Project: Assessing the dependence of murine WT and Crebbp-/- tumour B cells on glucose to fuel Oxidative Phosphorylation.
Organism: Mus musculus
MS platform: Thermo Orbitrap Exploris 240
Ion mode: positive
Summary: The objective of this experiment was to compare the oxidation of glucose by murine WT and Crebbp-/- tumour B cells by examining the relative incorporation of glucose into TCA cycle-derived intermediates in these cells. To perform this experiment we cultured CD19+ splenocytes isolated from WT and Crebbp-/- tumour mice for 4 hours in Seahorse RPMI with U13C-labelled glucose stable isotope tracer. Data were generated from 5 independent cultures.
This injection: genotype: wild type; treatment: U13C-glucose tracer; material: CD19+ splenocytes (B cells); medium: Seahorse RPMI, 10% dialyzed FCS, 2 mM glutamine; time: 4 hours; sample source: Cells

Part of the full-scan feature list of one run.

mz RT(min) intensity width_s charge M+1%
440.830 14.94 7.0e4 9 - -
206.943 14.94 6.6e4 17 - -
460.841 14.94 6.3e4 8 - -
398.873 14.94 6.0e4 12 - -
464.845 14.96 6.7e4 10 - -
546.793 14.96 6.7e4 10 - -
480.822 14.96 6.3e4 11 - -
444.851 14.96 6.2e4 7 - -
332.869 14.96 6.1e4 10 - -
378.880 14.97 9.8e4 7 - -
118.086 14.99 6.1e5 15 - -
484.844 14.99 5.8e4 7 - -
175.133 14.99 5.4e4 44 - -
582.273 15.02 1.7e5 90 - -
118.086 15.03 5.5e5 8 - -
316.188 15.08 6.7e4 17 - -
697.322 15.11 5.3e4 21 - -
133.079 15.11 5.2e4 73 - -
212.033 15.13 4.5e5 5 - -
234.909 15.13 2.2e5 12 - -
802.786 15.13 1.3e5 11 - -
192.159 15.13 6.2e4 90 - -
886.768 15.13 4.7e4 18 - -
234.907 15.14 1.0e5 6 - -
729.793 15.14 6.8e4 20 - -
855.767 15.14 5.4e4 20 - -
375.189 15.14 5.4e4 18 - -
731.753 15.14 4.5e4 19 - -
234.924 15.16 3.1e5 12 - -
655.833 15.16 2.1e5 9 1 39
234.928 15.16 1.6e5 11 - -
875.777 15.16 1.1e5 20 - -
100.078 15.16 9.7e4 14 - -
122.058 15.16 9.1e4 16 - -
645.811 15.16 7.9e4 13 - -
72.759 15.16 7.4e4 8 - -
656.803 15.16 6.7e4 17 - -
824.768 15.16 5.6e4 8 - -
685.830 15.17 3.9e5 13 1 16
780.803 15.17 3.0e5 18 1 24
696.821 15.17 2.9e5 13 1 14
274.902 15.17 2.0e5 7 - -
747.831 15.17 1.9e5 11 1 19
801.314 15.17 1.7e5 9 - -
844.777 15.17 1.4e5 15 - -
81.045 15.17 1.3e5 99 - -
590.857 15.17 1.1e5 11 - -
739.314 15.17 1.0e5 10 - -
793.767 15.17 9.1e4 3 - -
813.777 15.17 9.1e4 8 - -
675.340 15.17 8.6e4 6 2 69
667.794 15.17 8.3e4 12 - -
128.973 15.17 8.1e4 13 - -
885.296 15.17 7.3e4 19 - -
102.974 15.17 6.8e4 8 - -
317.916 15.17 6.7e4 9 - -
625.789 15.17 6.3e4 12 - -
250.949 15.17 6.2e4 12 - -
637.797 15.17 5.8e4 11 - -
759.824 15.17 5.6e4 19 - -
75.201 15.17 5.6e4 11 - -
197.115 15.17 5.0e4 13 - -
209.973 15.17 4.7e4 9 - -
173.079 15.17 4.7e4 18 - -
202.081 15.17 4.5e4 6 - -
212.936 15.19 6.0e5 11 - -
358.919 15.19 5.7e5 11 - -
212.033 15.19 5.2e5 8 - -
811.804 15.19 5.0e5 20 - -
592.805 15.19 4.3e5 10 - -
727.821 15.19 4.3e5 17 1 15
442.901 15.19 3.6e5 11 - -
853.795 15.19 3.6e5 22 1 34
398.885 15.19 3.4e5 8 - -
106.972 15.19 2.9e5 13 - -
864.786 15.19 2.6e5 13 - -
789.822 15.19 2.5e5 9 - -
705.839 15.19 2.2e5 10 1 24
707.812 15.19 2.0e5 17 - -
895.786 15.19 1.6e5 24 - -
665.821 15.19 1.5e5 20 - -
843.306 15.19 1.4e5 11 2 59
759.323 15.19 1.3e5 14 - -
559.856 15.19 1.2e5 10 - -
770.815 15.19 1.1e5 12 - -
252.025 15.19 1.1e5 12 - -
140.972 15.19 1.0e5 10 - -
854.296 15.19 9.9e4 19 2 123
203.085 15.19 9.9e4 268 - -
79.648 15.19 9.3e4 7 - -
781.305 15.19 8.9e4 10 2 81
226.995 15.19 7.9e4 8 - -
687.803 15.19 7.1e4 16 - -
866.758 15.19 7.0e4 9 - -
250.178 15.19 6.8e4 29 - -
528.856 15.19 6.4e4 10 - -
85.221 15.19 5.4e4 10 - -
316.921 15.19 4.8e4 11 - -
866.733 15.19 4.7e4 9 - -
751.775 15.19 4.4e4 12 - -
79.725 15.19 4.3e4 8 - -
614.811 15.20 9.3e5 11 1 11
698.794 15.20 9.0e5 10 - -
822.795 15.20 8.3e5 11 1 14
778.831 15.20 8.3e5 11 1 15
884.795 15.20 8.2e5 12 1 17
760.794 15.20 4.0e5 11 - -
658.775 15.20 3.8e5 11 - -
782.776 15.20 3.2e5 10 - -
643.839 15.20 2.7e5 11 - -
354.896 15.20 2.2e5 8 - -
420.867 15.20 1.8e5 10 - -
581.838 15.20 1.7e5 10 - -
623.830 15.20 1.6e5 9 - -
812.305 15.20 1.4e5 7 2 53
510.851 15.20 8.9e4 8 - -
686.331 15.20 7.6e4 11 2 83
550.838 15.20 7.6e4 14 - -
561.829 15.20 7.2e4 7 - -
271.188 15.20 7.1e4 8 - -
88.979 15.20 6.8e4 11 - -
613.341 15.20 6.1e4 8 - -
466.844 15.20 6.1e4 4 - -
292.921 15.20 5.7e4 7 - -
82.090 15.20 5.1e4 14 - -
70.755 15.20 4.5e4 6 - -
678.771 15.20 4.3e4 16 - -
636.793 15.22 6.4e5 11 - -
674.839 15.22 5.3e5 6 - -
314.903 15.22 5.3e5 11 - -
758.821 15.22 5.2e5 14 - -
862.813 15.22 3.7e5 9 1 17
720.776 15.22 3.1e5 11 - -
601.848 15.22 2.9e5 8 - -
612.839 15.22 2.5e5 7 - -
804.758 15.22 1.8e5 15 - -
831.813 15.22 1.8e5 12 - -
791.794 15.22 1.7e5 14 - -
168.942 15.22 1.7e5 8 - -
764.740 15.22 1.6e5 12 - -
634.821 15.22 1.4e5 10 - -
168.940 15.22 1.3e5 9 - -
70.317 15.22 1.2e5 9 - -
826.740 15.22 1.0e5 11 - -
72.759 15.22 9.9e4 6 - -
865.288 15.22 9.8e4 8 - -
728.323 15.22 9.4e4 19 2 68
823.297 15.22 8.6e4 10 2 131
644.340 15.22 8.6e4 10 - -
497.856 15.22 8.3e4 11 - -
740.786 15.22 7.2e4 10 - -
86.097 15.22 6.2e4 11 - -
790.324 15.22 6.1e4 12 - -
519.838 15.22 6.0e4 9 - -
464.894 15.22 5.3e4 9 - -
526.832 15.22 5.3e4 9 - -
292.876 15.22 4.8e4 13 - -
748.332 15.22 4.6e4 12 - -
552.798 15.22 4.5e4 7 - -
274.936 15.23 4.6e5 13 - -
842.804 15.23 4.3e5 17 - -
274.900 15.23 2.1e5 10 - -
168.941 15.23 2.0e5 11 - -
166.975 15.23 1.8e5 12 - -
168.951 15.23 1.8e5 6 - -
663.848 15.23 1.6e5 11 - -
611.869 15.23 1.5e5 8 1 61
833.785 15.23 1.5e5 18 2 63
698.768 15.23 1.5e5 11 - -
873.804 15.23 1.4e5 22 - -
770.314 15.23 1.2e5 14 - -
621.857 15.23 1.2e5 13 - -
742.758 15.23 1.2e5 11 - -
539.847 15.23 1.1e5 11 - -
718.803 15.23 1.1e5 20 - -
226.993 15.23 6.9e4 13 - -
77.206 15.23 6.0e4 9 - -
750.305 15.23 5.7e4 16 - -
118.086 15.25 5.9e5 7 - -
769.812 15.25 5.4e5 15 - -
274.918 15.25 2.5e5 12 - -
749.803 15.25 1.8e5 19 - -
509.850 15.25 1.2e5 11 - -
717.332 15.25 1.0e5 11 - -
699.797 15.25 9.5e4 10 1 48
186.957 15.25 6.1e4 13 - -
117.102 15.25 5.8e4 39 - -
603.820 15.25 5.7e4 20 - -
252.933 15.25 4.5e4 10 - -
168.949 15.26 4.2e5 4 - -
203.081 15.26 2.9e5 177 - -
771.785 15.26 8.6e4 17 - -
817.722 15.28 6.0e4 17 - -
175.133 15.30 5.2e4 48 - -
142.948 15.30 4.7e4 10 - -
212.087 15.31 8.7e4 17 - -
95.061 15.33 1.1e6 9 - -
118.086 15.33 5.6e5 5 - -
186.124 15.37 3.0e5 56 - -
746.799 15.39 5.3e4 5 - -
861.781 15.40 7.7e4 6 - -
735.808 15.40 7.6e4 6 - -
830.781 15.40 6.5e4 6 - -
766.808 15.40 5.4e4 7 - -
788.790 15.40 5.3e4 5 - -
892.782 15.40 4.3e4 7 - -
194.118 15.42 1.1e6 24 - -
144.927 15.42 7.7e5 5 - -
819.790 15.42 9.0e4 7 - -
850.790 15.42 8.8e4 6 - -
808.799 15.42 8.1e4 6 - -
777.799 15.42 7.4e4 6 - -
682.826 15.42 6.1e4 6 - -
704.808 15.42 5.9e4 5 - -
724.817 15.42 5.9e4 4 - -
693.817 15.42 5.2e4 3 - -
774.795 15.42 4.7e4 4 - -
732.804 15.43 1.3e5 7 - -
816.787 15.43 1.1e5 6 - -
524.821 15.43 1.0e5 7 - -
568.785 15.43 9.0e4 7 - -
754.786 15.43 8.5e4 6 - -
692.786 15.43 8.2e4 7 - -
838.768 15.43 7.4e4 5 - -
709.791 15.43 4.7e4 6 - -
462.821 15.45 2.0e5 7 - -
670.804 15.45 1.6e5 6 - -
648.822 15.45 1.3e5 6 - -
586.822 15.45 1.1e5 7 - -
608.803 15.45 1.1e5 6 - -
502.813 15.45 9.0e4 7 - -
396.875 15.45 7.4e4 8 - -
710.822 15.45 7.0e4 6 - -
630.786 15.45 6.6e4 6 - -
546.804 15.45 6.3e4 6 - -
709.935 15.45 4.8e4 5 - -
835.763 15.45 4.8e4 7 - -
714.769 15.45 4.8e4 7 - -
785.786 15.45 4.7e4 4 - -
126.103 15.45 4.3e4 81 - -
290.884 15.47 8.0e5 8 - -
356.856 15.47 4.5e5 7 - -
396.849 15.47 2.6e5 7 - -
418.857 15.47 1.7e5 7 - -
542.858 15.47 1.5e5 7 - -
502.839 15.47 1.4e5 7 - -
440.838 15.47 1.4e5 7 - -
564.839 15.47 1.2e5 7 - -
480.857 15.47 9.5e4 7 - -
312.892 15.47 8.3e4 8 - -
292.882 15.47 5.4e4 7 - -
770.760 15.47 5.2e4 6 - -
708.760 15.47 4.9e4 5 - -
95.061 15.48 9.7e5 6 - -
334.874 15.48 3.2e5 8 - -
478.794 15.48 1.4e5 6 - -
518.813 15.48 1.1e5 7 - -
686.778 15.48 9.7e4 5 - -
664.796 15.48 9.7e4 6 - -
748.778 15.48 9.3e4 7 - -
602.795 15.48 8.8e4 6 - -
268.902 15.48 7.3e4 8 - -
832.760 15.48 6.9e4 5 - -
224.912 15.48 6.9e4 8 - -
540.795 15.48 6.6e4 5 - -
624.778 15.48 6.6e4 6 - -
584.759 15.48 5.7e4 6 - -
518.787 15.48 5.3e4 6 - -
848.734 15.48 5.0e4 6 - -
186.918 15.48 4.7e4 8 - -
726.796 15.48 4.4e4 6 - -
646.760 15.48 4.4e4 7 - -
184.920 15.50 6.1e5 9 - -
372.830 15.50 2.7e5 7 - -
350.848 15.50 2.1e5 8 - -
412.823 15.50 1.9e5 7 - -
558.831 15.50 1.2e5 7 - -
580.813 15.50 1.1e5 6 - -
434.830 15.50 9.9e4 7 - -
456.812 15.50 9.9e4 7 - -
496.831 15.50 9.0e4 7 - -
764.753 15.50 8.2e4 6 - -
702.752 15.50 8.2e4 5 - -
680.770 15.50 7.3e4 7 - -
786.734 15.50 5.4e4 5 - -
306.858 15.51 5.3e5 8 - -
596.787 15.51 1.2e5 7 - -
268.864 15.51 1.2e5 10 - -
494.768 15.51 1.1e5 6 - -
146.926 15.51 9.1e4 11 - -
308.856 15.51 8.0e4 8 - -
718.725 15.51 7.7e4 6 - -
512.805 15.51 7.3e4 18 - -
412.848 15.51 6.9e4 8 - -
472.786 15.51 6.8e4 7 - -
618.769 15.51 6.5e4 7 - -
864.708 15.51 4.8e4 5 - -
802.708 15.51 4.6e4 6 - -
374.828 15.51 4.5e4 7 - -
556.769 15.51 4.3e4 5 - -
266.866 15.53 8.2e5 21 - -
176.875 15.53 6.5e5 4 - -
428.797 15.53 1.3e5 8 - -
780.726 15.53 8.9e4 5 - -
328.866 15.53 7.8e4 8 - -
534.787 15.53 6.6e4 7 - -
634.743 15.53 6.2e4 8 - -
284.876 15.53 4.8e4 9 - -
390.802 15.53 4.5e4 9 - -
200.894 15.54 5.4e5 16 - -
322.832 15.54 3.9e5 18 - -
388.804 15.54 2.0e5 9 - -
574.805 15.54 1.3e5 9 - -
612.761 15.54 1.2e5 17 - -
450.804 15.54 9.8e4 12 - -
696.744 15.54 8.8e4 8 - -
510.742 15.54 7.7e4 17 - -
332.162 15.54 7.1e4 23 - -
796.700 15.54 6.2e4 9 - -
80.954 15.54 6.0e4 12 - -
672.699 15.54 4.4e4 11 - -
78.956 15.56 7.6e5 14 - -
628.735 15.56 1.4e5 13 - -
466.778 15.56 1.0e5 16 - -
712.718 15.56 9.9e4 13 - -
202.892 15.56 9.2e4 19 - -
324.830 15.56 8.6e4 18 - -
428.822 15.56 8.1e4 18 - -
734.699 15.56 7.9e4 8 - -
444.771 15.56 7.9e4 17 - -
488.760 15.56 7.1e4 16 - -
550.761 15.56 6.3e4 16 - -
368.820 15.56 4.8e4 16 - -
95.061 15.57 9.3e5 16 - -
282.840 15.57 8.8e5 16 - -
366.822 15.57 2.0e5 18 - -
284.838 15.57 1.9e5 16 - -
404.778 15.57 1.4e5 16 - -
812.674 15.57 8.7e4 11 1 31
528.779 15.57 8.2e4 14 - -
340.804 15.57 7.9e4 13 - -
750.674 15.57 6.5e4 11 - -
526.716 15.57 6.4e4 14 - -
630.733 15.57 6.0e4 12 - -
850.630 15.57 4.5e4 11 - -
194.118 15.59 1.1e6 6 - -
118.086 15.59 5.7e5 21 - -
96.928 15.59 2.4e5 11 - -
252.049 15.59 2.3e5 8 - -
590.779 15.59 1.4e5 15 - -
384.794 15.59 7.3e4 14 - -
566.735 15.59 6.3e4 13 - -
828.647 15.59 5.3e4 10 - -
608.751 15.59 5.0e4 12 - -
721.703 15.59 5.0e4 9 - -
338.806 15.61 2.6e5 13 - -
243.981 15.61 2.1e5 15 - -
354.780 15.61 1.4e5 11 - -
218.866 15.61 1.1e5 13 - -
728.692 15.61 1.1e5 12 1 36
288.007 15.61 6.3e4 12 - -
400.768 15.61 5.6e4 11 - -
690.736 15.61 5.2e4 12 - -
542.690 15.61 5.2e4 11 - -
298.814 15.62 6.1e5 12 - -
216.868 15.62 4.7e5 14 - -
314.788 15.62 1.5e5 10 - -
482.752 15.62 8.3e4 11 - -
666.691 15.62 5.9e4 10 - -
646.707 15.62 5.6e4 9 - -
746.663 15.62 5.4e4 8 - -
592.777 15.62 4.6e4 14 - -
506.797 15.62 4.3e4 12 - -
382.796 15.64 2.2e5 13 - -
300.812 15.64 1.8e5 12 - -
606.753 15.64 1.4e5 12 - -
232.842 15.64 1.4e5 10 - -
644.709 15.64 1.3e5 10 - -
198.923 15.64 1.2e5 17 - -
460.770 15.64 1.1e5 10 - -
622.727 15.64 9.5e4 9 - -
420.752 15.64 8.9e4 12 - -
744.665 15.64 6.5e4 8 - -
560.727 15.64 6.4e4 8 - -
316.786 15.64 6.1e4 9 - -
766.647 15.64 5.9e4 8 - -
376.788 15.64 5.2e4 9 - -
276.832 15.64 5.2e4 9 - -
234.840 15.64 5.1e4 9 - -
710.078 15.64 4.7e4 10 - -
266.152 15.64 4.6e4 16 - -
682.665 15.64 4.4e4 8 - -
476.744 15.64 4.4e4 8 - -
260.858 15.64 4.3e4 13 - -
421.174 15.65 3.8e5 35 1 23
171.149 15.65 2.6e5 278 - -
398.770 15.65 1.3e5 11 - -
444.796 15.65 1.2e5 12 - -
277.095 15.65 1.0e5 18 - -
344.840 15.65 8.4e4 17 - -
